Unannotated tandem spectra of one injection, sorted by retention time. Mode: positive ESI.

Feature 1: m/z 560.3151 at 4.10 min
(89.0589, 36)
(144.0762, 43)
(166.0484, 22)
(166.0912, 38)
(180.1064, 27)
(188.1046, 46)
(210.1172, 29)
(215.1378, 26)
(514.2287, 20)
(549.8253, 23)
(557.2939, 41)
(557.7991, 28)
(560.3116, 999)

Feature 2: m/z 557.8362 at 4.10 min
(89.0597, 977)
(133.0860, 834)
(138.0913, 269)
(144.0749, 712)
(166.0901, 999)
(177.1149, 825)
(188.1032, 369)
(210.1170, 356)
(232.1312, 369)
(254.1415, 300)
(305.1727, 356)
(332.1573, 248)
(343.1754, 265)
(556.2659, 274)

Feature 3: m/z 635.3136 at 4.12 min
(343.1658, 999)
(344.1682, 257)
(466.2341, 61)
(467.2409, 58)
(468.2476, 59)
(510.2227, 66)
(511.2280, 53)
(635.3046, 234)

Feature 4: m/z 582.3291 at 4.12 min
(89.0598, 20)
(133.0856, 37)
(144.0777, 98)
(166.0899, 82)
(180.1000, 21)
(210.1216, 18)
(232.1330, 22)
(303.1729, 20)
(461.0564, 19)
(508.7471, 24)
(524.2787, 26)
(579.3281, 37)
(580.3149, 21)
(582.3222, 999)

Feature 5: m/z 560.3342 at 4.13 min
(89.0590, 622)
(102.0672, 308)
(117.0912, 207)
(124.0801, 293)
(131.0698, 107)
(133.0854, 999)
(144.0758, 121)
(146.0973, 146)
(155.0987, 236)
(159.0930, 85)
(177.1132, 215)
(178.1176, 161)
(180.0988, 165)
(188.1017, 109)
(199.1303, 128)
(265.0708, 116)
(418.1997, 136)
(557.2766, 124)

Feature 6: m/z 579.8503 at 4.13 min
(89.0605, 280)
(133.0858, 612)
(144.0767, 612)
(166.0895, 999)
(177.1199, 250)
(178.1160, 156)
(180.1020, 248)
(188.1033, 649)
(210.1186, 429)
(221.1379, 211)
(232.1283, 201)
(254.1409, 218)
(436.1030, 193)
(527.8182, 156)
(571.3392, 146)
(578.2201, 141)
(578.3190, 270)

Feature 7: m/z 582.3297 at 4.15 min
(89.0595, 298)
(102.0673, 78)
(116.0705, 45)
(120.0821, 65)
(124.0787, 60)
(133.0859, 323)
(144.0787, 79)
(146.0945, 54)
(155.0996, 71)
(166.0884, 95)
(177.1132, 161)
(188.1061, 159)
(221.1367, 89)
(232.1281, 92)
(251.1577, 40)
(383.1571, 41)
(580.8025, 53)
(582.3244, 999)

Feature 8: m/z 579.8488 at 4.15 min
(73.0296, 78)
(80.0537, 178)
(87.0453, 171)
(89.0598, 324)
(102.0669, 278)
(124.0788, 284)
(133.0860, 999)
(146.0949, 131)
(155.0980, 247)
(175.1011, 117)
(177.1119, 415)
(188.1024, 140)
(221.1438, 71)
(254.1445, 76)
(265.1631, 100)
(303.1714, 113)
(461.5095, 77)
(577.2585, 72)

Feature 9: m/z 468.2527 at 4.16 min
(110.0699, 216)
(156.0769, 174)
(180.1010, 91)
(182.0768, 46)
(207.0924, 205)
(235.1001, 43)
(248.0925, 44)
(271.1171, 46)
(272.1472, 54)
(285.1617, 223)
(286.1602, 51)
(343.1634, 373)
(344.1738, 999)
(345.1794, 228)
(346.1799, 88)
(466.2864, 41)
(468.2547, 69)

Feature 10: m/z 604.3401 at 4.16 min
(89.0593, 24)
(122.0637, 17)
(133.0846, 91)
(144.0773, 34)
(166.0905, 128)
(177.1110, 27)
(188.1041, 42)
(210.1198, 34)
(221.1396, 27)
(276.1528, 36)
(287.1426, 17)
(343.1690, 26)
(375.1928, 27)
(464.2163, 35)
(473.2593, 18)
(589.2984, 39)
(597.0060, 18)
(604.3344, 999)

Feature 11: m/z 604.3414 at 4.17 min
(89.0583, 54)
(133.0853, 113)
(144.0767, 62)
(155.1024, 23)
(166.0906, 68)
(177.1120, 51)
(180.1005, 28)
(188.1040, 115)
(210.1163, 31)
(254.1439, 35)
(359.1584, 71)
(464.2164, 23)
(466.2407, 28)
(482.2282, 83)
(483.2333, 26)
(589.3052, 60)
(593.3525, 24)
(604.3360, 999)

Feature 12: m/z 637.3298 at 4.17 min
(96.0849, 47)
(343.1667, 801)
(344.1729, 999)
(345.1753, 220)
(467.2415, 75)
(469.2535, 163)
(470.2583, 89)
(471.2734, 46)
(510.2202, 129)
(511.2366, 53)
(512.2386, 163)
(513.2435, 69)
(635.3048, 162)

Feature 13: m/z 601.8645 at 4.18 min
(89.0611, 470)
(117.0911, 123)
(124.0805, 130)
(133.0853, 999)
(144.0758, 197)
(166.0887, 337)
(177.1137, 494)
(180.1028, 156)
(188.1017, 469)
(199.1230, 205)
(210.1177, 177)
(221.1375, 271)
(232.1311, 159)
(303.1703, 199)
(309.1897, 130)
(558.0189, 145)
(600.3135, 152)

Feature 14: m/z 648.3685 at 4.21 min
(89.0611, 71)
(133.0864, 147)
(144.0788, 69)
(166.0935, 79)
(177.1142, 85)
(188.1044, 69)
(210.1166, 83)
(223.1251, 19)
(232.1298, 35)
(254.1419, 27)
(276.1575, 28)
(283.1835, 27)
(394.2161, 17)
(397.2636, 22)
(645.3628, 32)
(646.0181, 25)
(646.4031, 20)
(648.3680, 999)

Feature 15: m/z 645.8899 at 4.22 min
(73.0652, 129)
(89.0603, 169)
(117.0919, 92)
(133.0858, 360)
(144.0782, 390)
(166.0913, 434)
(177.1158, 196)
(188.1040, 226)
(210.1181, 105)
(215.1437, 97)
(232.1298, 340)
(254.1445, 190)
(265.1684, 73)
(283.1744, 65)
(443.0270, 65)
(607.3030, 97)
(637.3804, 64)
(644.0176, 999)

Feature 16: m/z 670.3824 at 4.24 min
(89.0608, 86)
(133.0866, 139)
(144.0769, 120)
(166.0920, 83)
(177.1159, 65)
(180.1073, 24)
(188.1041, 95)
(210.1163, 69)
(232.1365, 24)
(254.1428, 27)
(265.1682, 26)
(276.1456, 22)
(536.2571, 20)
(622.0344, 37)
(659.3948, 24)
(667.8901, 62)
(668.4022, 20)
(670.3815, 999)

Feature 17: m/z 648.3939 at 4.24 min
(89.0605, 684)
(90.0640, 84)
(102.0681, 112)
(117.0910, 76)
(133.0870, 999)
(134.0904, 111)
(144.0771, 138)
(155.1010, 247)
(166.0951, 76)
(177.1124, 439)
(188.1032, 196)
(199.1298, 178)
(210.1189, 114)
(221.1405, 206)
(243.1494, 111)
(254.1433, 93)
(645.2570, 78)
(646.0272, 85)

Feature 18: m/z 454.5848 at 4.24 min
(89.0612, 790)
(102.0654, 213)
(124.0760, 228)
(133.0865, 823)
(144.0780, 704)
(166.0924, 273)
(177.1142, 453)
(180.1012, 314)
(209.0844, 359)
(211.1453, 303)
(233.0695, 240)
(287.1465, 296)
(309.1551, 254)
(323.6604, 228)
(325.1690, 254)
(407.2989, 232)
(415.3057, 225)
(452.9125, 999)

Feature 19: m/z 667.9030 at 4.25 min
(89.0608, 749)
(131.0696, 300)
(133.0864, 536)
(144.0778, 475)
(166.0914, 921)
(177.1121, 999)
(188.0980, 585)
(199.1267, 286)
(210.1204, 450)
(221.1398, 347)
(232.1324, 314)
(254.1460, 710)
(353.2156, 191)
(622.0431, 577)
(659.3870, 372)
(665.3246, 203)
(665.4350, 225)
(666.2610, 203)

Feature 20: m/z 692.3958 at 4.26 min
(89.0593, 170)
(133.0864, 118)
(144.0768, 87)
(166.0904, 130)
(177.1110, 102)
(180.1021, 28)
(188.1049, 83)
(210.1184, 64)
(232.1287, 35)
(245.1130, 33)
(254.1445, 40)
(431.1781, 38)
(681.3994, 53)
(682.3859, 28)
(689.3804, 33)
(689.9009, 97)
(690.4042, 47)
(692.3893, 999)

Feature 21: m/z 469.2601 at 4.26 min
(89.0591, 98)
(124.0724, 69)
(133.0871, 231)
(144.0749, 97)
(166.0871, 165)
(177.1106, 76)
(180.1028, 469)
(181.1045, 105)
(188.1008, 80)
(210.1163, 103)
(221.1421, 57)
(301.1557, 87)
(303.1709, 97)
(343.1767, 82)
(344.1731, 190)
(345.1791, 270)
(467.2508, 263)
(469.2550, 999)

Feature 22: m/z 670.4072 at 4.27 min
(86.0963, 85)
(89.0590, 367)
(90.0663, 83)
(124.0801, 101)
(131.0680, 82)
(133.0849, 999)
(146.0942, 151)
(166.0903, 145)
(177.1107, 630)
(178.1143, 80)
(188.1010, 199)
(199.1275, 189)
(221.1394, 179)
(232.1284, 166)
(243.1532, 96)
(623.0216, 76)
(659.3746, 123)
(667.9026, 79)

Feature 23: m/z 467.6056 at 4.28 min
(89.0591, 999)
(102.0683, 181)
(122.0634, 146)
(124.0792, 331)
(133.0851, 766)
(144.0764, 571)
(146.0928, 395)
(166.0892, 420)
(168.1055, 96)
(177.1113, 582)
(180.1006, 522)
(188.1036, 144)
(210.1114, 100)
(303.1733, 133)
(344.1734, 162)
(345.1877, 204)
(349.1754, 149)
(465.2094, 155)

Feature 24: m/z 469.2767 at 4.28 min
(80.0540, 135)
(87.0447, 144)
(89.0598, 741)
(102.0674, 148)
(124.0828, 158)
(133.0859, 999)
(134.0906, 68)
(144.0759, 185)
(155.0977, 110)
(177.1113, 267)
(180.1035, 172)
(188.1040, 70)
(221.1402, 69)
(303.1696, 74)
(345.1433, 89)
(345.1790, 200)
(349.1833, 70)
(467.2440, 129)

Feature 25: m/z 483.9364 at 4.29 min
(89.0594, 78)
(122.0640, 58)
(131.0685, 48)
(133.0857, 204)
(144.0756, 129)
(166.0883, 186)
(177.1123, 249)
(188.1013, 47)
(221.1364, 62)
(232.1334, 70)
(308.1147, 46)
(315.0958, 47)
(360.1510, 78)
(361.1427, 45)
(481.2704, 49)
(481.9240, 404)
(482.2577, 216)
(483.9301, 999)

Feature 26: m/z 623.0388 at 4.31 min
(331.9542, 99)
(351.9616, 41)
(353.9562, 46)
(393.9718, 148)
(413.9794, 108)
(415.9732, 90)
(455.9850, 164)
(466.2361, 141)
(467.2407, 100)
(468.2477, 45)
(475.9928, 155)
(477.9893, 323)
(478.9870, 50)
(540.0059, 910)
(541.0097, 71)
(558.0177, 351)
(623.0310, 999)

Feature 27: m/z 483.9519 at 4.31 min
(80.0537, 268)
(89.0601, 908)
(102.0672, 169)
(124.0797, 314)
(133.0857, 999)
(144.0764, 182)
(146.0943, 236)
(155.1012, 198)
(164.0942, 96)
(166.0894, 351)
(168.1063, 122)
(177.1121, 665)
(188.1055, 169)
(221.1395, 163)
(393.2011, 99)
(437.2438, 92)
(481.9268, 105)
(482.2611, 214)

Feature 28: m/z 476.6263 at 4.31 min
(73.0280, 71)
(80.0532, 115)
(89.0601, 454)
(102.0656, 141)
(113.0592, 56)
(124.0791, 276)
(131.0633, 51)
(133.0155, 60)
(133.0860, 999)
(134.0908, 90)
(142.0885, 62)
(144.0765, 119)
(155.1002, 86)
(166.0891, 85)
(168.1036, 58)
(177.1121, 409)
(232.1287, 57)
(303.1389, 58)

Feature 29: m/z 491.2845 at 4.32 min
(80.0543, 163)
(87.0432, 135)
(89.0596, 560)
(102.0678, 415)
(124.0807, 265)
(133.0857, 805)
(137.0620, 86)
(144.0766, 273)
(146.0993, 105)
(155.1015, 122)
(166.0900, 259)
(177.1122, 298)
(188.1053, 268)
(210.1140, 187)
(221.1352, 122)
(474.3574, 999)
(475.3607, 364)
(489.2661, 84)

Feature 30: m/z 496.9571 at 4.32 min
(89.0591, 735)
(102.0674, 210)
(122.0637, 97)
(124.0792, 226)
(133.0859, 999)
(137.0555, 93)
(144.0768, 316)
(146.0949, 165)
(155.0979, 142)
(166.0904, 285)
(177.1110, 786)
(199.1249, 115)
(210.1133, 98)
(221.1361, 171)
(301.1600, 125)
(375.1996, 103)
(437.2323, 164)
(477.2453, 101)

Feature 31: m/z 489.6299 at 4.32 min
(73.0285, 110)
(80.0557, 106)
(87.0438, 101)
(89.0601, 735)
(102.0678, 358)
(111.0708, 96)
(124.0809, 370)
(133.0857, 999)
(144.0762, 204)
(155.0995, 111)
(166.0890, 231)
(177.1114, 465)
(188.1037, 70)
(221.1357, 120)
(232.1261, 70)
(345.1430, 82)
(474.3574, 246)
(475.3667, 88)

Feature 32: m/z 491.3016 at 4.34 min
(73.0278, 140)
(80.0552, 290)
(89.0599, 530)
(102.0676, 437)
(117.0915, 129)
(124.0796, 255)
(125.0832, 66)
(131.0701, 152)
(133.0860, 999)
(144.0765, 233)
(146.0927, 210)
(155.0963, 157)
(166.0872, 200)
(177.1124, 361)
(188.1069, 82)
(345.1434, 69)
(474.3586, 381)
(475.3600, 126)

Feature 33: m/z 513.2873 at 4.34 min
(80.0542, 142)
(89.0603, 578)
(122.0662, 85)
(124.0796, 204)
(133.0854, 999)
(144.0766, 418)
(146.0960, 102)
(164.1027, 82)
(166.0898, 295)
(177.1123, 507)
(188.1007, 107)
(199.0929, 86)
(210.1171, 189)
(221.1345, 112)
(265.1667, 91)
(350.1862, 88)
(511.2750, 371)
(511.6060, 320)

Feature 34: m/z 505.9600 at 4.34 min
(73.0283, 113)
(80.0538, 62)
(89.0597, 667)
(102.0679, 421)
(115.0760, 89)
(124.0798, 274)
(133.0855, 999)
(144.0779, 240)
(146.0935, 82)
(155.0990, 152)
(166.0903, 60)
(177.1096, 321)
(180.1033, 55)
(188.1014, 119)
(199.1281, 64)
(210.1157, 102)
(221.1374, 187)
(471.2445, 63)

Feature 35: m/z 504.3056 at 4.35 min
(73.0288, 101)
(80.0543, 190)
(87.0428, 102)
(89.0595, 554)
(90.0653, 91)
(102.0671, 426)
(111.0740, 59)
(124.0797, 313)
(133.0861, 999)
(144.0765, 125)
(146.0932, 159)
(155.0982, 117)
(166.0890, 70)
(174.0742, 62)
(177.1118, 300)
(188.1014, 87)
(221.1357, 74)
(333.1799, 73)

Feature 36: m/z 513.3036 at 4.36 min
(80.0541, 272)
(89.0599, 585)
(102.0656, 114)
(124.0800, 264)
(133.0852, 999)
(134.0880, 98)
(144.0769, 540)
(146.0930, 210)
(155.0975, 106)
(166.0897, 163)
(168.1091, 159)
(177.1102, 457)
(180.1051, 85)
(188.1031, 129)
(210.1146, 161)
(221.1390, 195)
(414.3351, 87)
(511.6086, 139)

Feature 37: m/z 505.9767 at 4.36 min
(80.0538, 191)
(87.0426, 81)
(89.0595, 662)
(102.0666, 373)
(124.0804, 349)
(133.0849, 999)
(134.0884, 147)
(137.0613, 67)
(143.0643, 79)
(144.0744, 125)
(146.0922, 76)
(155.1010, 163)
(166.0886, 110)
(175.0985, 81)
(177.1136, 502)
(188.1007, 66)
(202.0656, 89)
(221.1389, 177)

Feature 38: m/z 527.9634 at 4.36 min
(80.0545, 90)
(89.0597, 516)
(102.0676, 130)
(124.0808, 124)
(131.0679, 105)
(133.0846, 999)
(134.0860, 70)
(144.0757, 361)
(146.0936, 79)
(166.0900, 162)
(177.1124, 402)
(178.1180, 71)
(188.1026, 134)
(221.1365, 149)
(510.2903, 125)
(525.9522, 150)
(526.2853, 201)
(527.9562, 855)

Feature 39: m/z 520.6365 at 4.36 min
(73.0291, 118)
(80.0553, 69)
(87.0430, 71)
(89.0593, 438)
(102.0678, 356)
(124.0812, 363)
(133.0858, 999)
(144.0764, 171)
(146.0935, 239)
(155.0978, 262)
(166.0885, 89)
(168.1075, 69)
(177.1112, 529)
(188.1028, 73)
(221.1409, 78)
(283.1732, 68)
(398.3557, 67)
(518.2904, 233)

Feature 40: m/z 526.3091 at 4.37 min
(80.0538, 91)
(87.0447, 73)
(89.0593, 589)
(102.0675, 321)
(124.0803, 247)
(133.0861, 999)
(144.0763, 459)
(146.0923, 203)
(155.0988, 125)
(166.0877, 287)
(168.1037, 140)
(175.0900, 91)
(177.1118, 604)
(188.1019, 285)
(210.1156, 190)
(221.1348, 151)
(232.1313, 89)
(481.2632, 97)

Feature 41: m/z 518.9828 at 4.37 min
(73.0280, 188)
(80.0554, 205)
(87.0449, 166)
(89.0592, 915)
(102.0669, 250)
(111.0757, 78)
(124.0801, 584)
(133.0856, 999)
(134.0886, 84)
(144.0775, 104)
(155.0984, 117)
(166.0867, 205)
(177.1121, 476)
(188.1018, 299)
(221.1383, 97)
(235.7952, 79)
(398.3405, 72)
(399.3334, 69)

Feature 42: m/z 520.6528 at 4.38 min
(73.0292, 124)
(80.0546, 61)
(89.0606, 696)
(102.0675, 326)
(117.0917, 61)
(124.0803, 369)
(133.0860, 999)
(144.0771, 86)
(146.0938, 146)
(155.0981, 202)
(166.0894, 110)
(177.1111, 453)
(179.1106, 62)
(188.1032, 102)
(221.1371, 61)
(398.3433, 133)
(399.3405, 66)
(518.2907, 256)

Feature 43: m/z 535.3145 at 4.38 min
(73.0282, 139)
(80.0541, 120)
(87.0427, 144)
(89.0594, 871)
(102.0671, 477)
(111.0729, 120)
(124.0799, 709)
(131.0684, 111)
(133.0861, 999)
(144.0758, 220)
(146.0947, 294)
(155.0990, 262)
(166.0901, 363)
(168.1042, 87)
(177.1123, 605)
(188.1014, 183)
(221.1382, 163)
(532.6202, 87)

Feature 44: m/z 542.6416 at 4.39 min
(87.0452, 135)
(89.0592, 485)
(102.0682, 209)
(124.0807, 118)
(131.0694, 93)
(133.0851, 999)
(144.0764, 443)
(155.0979, 140)
(166.0884, 262)
(175.0956, 156)
(177.1120, 465)
(180.1032, 77)
(188.0993, 126)
(210.1167, 96)
(221.1405, 198)
(540.6234, 160)
(540.9617, 128)
(542.6335, 804)

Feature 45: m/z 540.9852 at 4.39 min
(73.0295, 103)
(80.0545, 140)
(89.0595, 612)
(102.0679, 270)
(111.0720, 114)
(122.0637, 88)
(124.0794, 385)
(133.0857, 999)
(144.0752, 176)
(146.0928, 180)
(155.0994, 439)
(166.0912, 341)
(168.1065, 150)
(177.1131, 531)
(188.1036, 339)
(210.1145, 95)
(221.1380, 275)
(232.1272, 151)

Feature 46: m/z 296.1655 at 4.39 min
(83.0863, 222)
(110.0595, 256)
(124.0753, 605)
(125.0830, 323)
(126.0912, 293)
(136.0764, 174)
(164.0704, 329)
(166.0848, 116)
(211.1231, 264)
(212.1295, 145)
(238.0900, 191)
(269.1310, 117)
(270.1345, 174)
(271.1446, 266)
(283.1435, 156)
(284.1541, 101)
(285.1591, 999)
(286.1639, 141)

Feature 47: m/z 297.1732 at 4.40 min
(83.0865, 286)
(96.0825, 253)
(110.0600, 673)
(124.0757, 999)
(125.0830, 255)
(126.0938, 485)
(127.0944, 158)
(136.0767, 200)
(164.0700, 410)
(166.0871, 137)
(211.1233, 207)
(225.1402, 233)
(226.0401, 143)
(238.0907, 176)
(269.1352, 167)
(271.1500, 145)
(284.1497, 177)
(285.1583, 848)

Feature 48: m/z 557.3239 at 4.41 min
(73.0294, 93)
(80.0532, 123)
(89.0596, 790)
(102.0672, 242)
(124.0801, 313)
(132.0760, 85)
(133.0860, 999)
(144.0766, 494)
(146.0931, 191)
(166.0889, 314)
(177.1106, 327)
(188.1023, 177)
(199.1294, 90)
(221.1354, 242)
(233.1342, 111)
(525.2758, 101)
(555.2933, 90)
(555.6420, 175)

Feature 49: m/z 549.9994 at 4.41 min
(89.0599, 696)
(102.0676, 305)
(124.0804, 303)
(131.0697, 82)
(133.0857, 999)
(134.0888, 65)
(144.0771, 261)
(155.1012, 87)
(166.0905, 156)
(177.1113, 506)
(178.1168, 73)
(188.1029, 64)
(199.1267, 85)
(210.1206, 95)
(221.1381, 134)
(232.1273, 67)
(547.2902, 82)
(547.3569, 116)

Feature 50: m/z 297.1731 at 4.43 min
(83.0851, 152)
(96.0814, 108)
(110.0591, 304)
(124.0755, 999)
(125.0829, 281)
(126.0900, 383)
(136.0744, 101)
(164.0701, 398)
(180.1008, 109)
(195.1002, 91)
(211.1228, 158)
(225.1391, 117)
(238.0903, 163)
(270.1361, 225)
(271.1407, 274)
(283.1429, 163)
(285.1593, 815)
(286.1676, 119)

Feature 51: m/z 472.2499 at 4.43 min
(124.0746, 55)
(168.0626, 123)
(180.1014, 999)
(181.1038, 121)
(207.0912, 46)
(303.1709, 97)
(345.1449, 109)
(347.1603, 95)
(348.1562, 66)

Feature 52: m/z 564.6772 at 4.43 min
(80.0545, 143)
(89.0587, 398)
(102.0676, 169)
(124.0800, 303)
(133.0854, 999)
(144.0779, 171)
(146.0927, 121)
(155.0995, 87)
(166.0886, 88)
(168.1035, 100)
(175.0956, 80)
(177.1115, 420)
(178.1125, 75)
(180.0996, 66)
(188.1014, 115)
(210.1132, 65)
(221.1367, 77)
(232.1298, 126)

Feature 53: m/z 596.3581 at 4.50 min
(343.1656, 376)
(344.1716, 999)
(345.1793, 710)
(346.1819, 129)
(468.2508, 186)
(469.2548, 258)
(470.2644, 987)
(471.2676, 299)
(472.2699, 57)
(593.3314, 305)
(594.3378, 109)
(596.3495, 255)

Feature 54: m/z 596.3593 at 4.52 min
(133.0827, 52)
(166.0878, 47)
(180.1003, 40)
(303.0828, 52)
(309.1450, 42)
(343.1657, 393)
(344.1708, 743)
(345.1801, 639)
(346.1790, 95)
(468.2466, 159)
(469.2537, 149)
(470.2633, 999)
(471.2685, 257)
(472.2781, 71)
(593.3405, 146)
(594.3330, 91)
(596.3546, 167)

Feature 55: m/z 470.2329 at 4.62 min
(108.0428, 52)
(166.0479, 72)
(180.1011, 118)
(241.1530, 40)
(273.1649, 63)
(284.1338, 45)
(329.0937, 82)
(345.1433, 999)
(346.1486, 216)
(347.1088, 238)
(348.1046, 47)

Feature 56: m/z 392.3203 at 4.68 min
(81.0699, 412)
(93.0690, 361)
(95.0858, 564)
(107.0857, 635)
(109.1011, 602)
(119.0853, 530)
(121.1009, 673)
(133.1006, 581)
(135.1162, 434)
(145.1011, 356)
(147.1166, 967)
(149.1314, 559)
(161.1328, 424)
(163.1480, 810)
(175.1487, 383)
(201.1634, 506)
(215.1803, 517)
(357.2784, 999)

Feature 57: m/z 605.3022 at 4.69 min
(86.0962, 72)
(180.1012, 999)
(181.1084, 105)
(182.0817, 81)
(284.1696, 58)
(301.1513, 130)
(302.1581, 53)
(303.1325, 58)
(303.1738, 615)
(392.3229, 67)
(482.2250, 75)
(482.2726, 63)
(483.2539, 79)
(484.2510, 161)
(532.2396, 53)

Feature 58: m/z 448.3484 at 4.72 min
(153.0707, 52)
(178.0769, 118)
(179.0817, 41)
(180.0806, 341)
(190.0641, 212)
(191.0703, 52)
(192.0683, 74)
(206.0846, 166)
(207.0918, 999)
(208.0948, 56)
(235.0962, 378)

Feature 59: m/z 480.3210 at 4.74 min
(181.1057, 44)
(182.0961, 97)
(207.0943, 45)
(210.0896, 77)
(211.1102, 178)
(224.0854, 78)
(226.0764, 54)
(238.1223, 999)
(239.1244, 155)
(268.1330, 476)
(269.1338, 89)
(380.3288, 69)
(382.3460, 311)
(383.3492, 75)
(400.3525, 71)
(401.3562, 41)
(451.1917, 50)
(480.3201, 89)

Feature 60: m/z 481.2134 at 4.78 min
(181.1004, 63)
(182.0966, 59)
(210.0898, 70)
(211.1120, 95)
(212.1085, 159)
(238.1239, 426)
(239.1261, 72)
(240.1047, 54)
(268.1347, 665)
(269.1380, 148)
(380.3309, 999)
(381.3349, 388)
(382.3492, 209)
(383.3476, 54)
(398.3424, 282)
(399.3521, 189)
(478.3034, 72)
(479.3059, 60)

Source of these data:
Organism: Homo sapiens
Acquired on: maXis
Clinical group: Crohn's disease
Material: feces
Project: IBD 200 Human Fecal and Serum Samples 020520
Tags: human, fecal, IBD
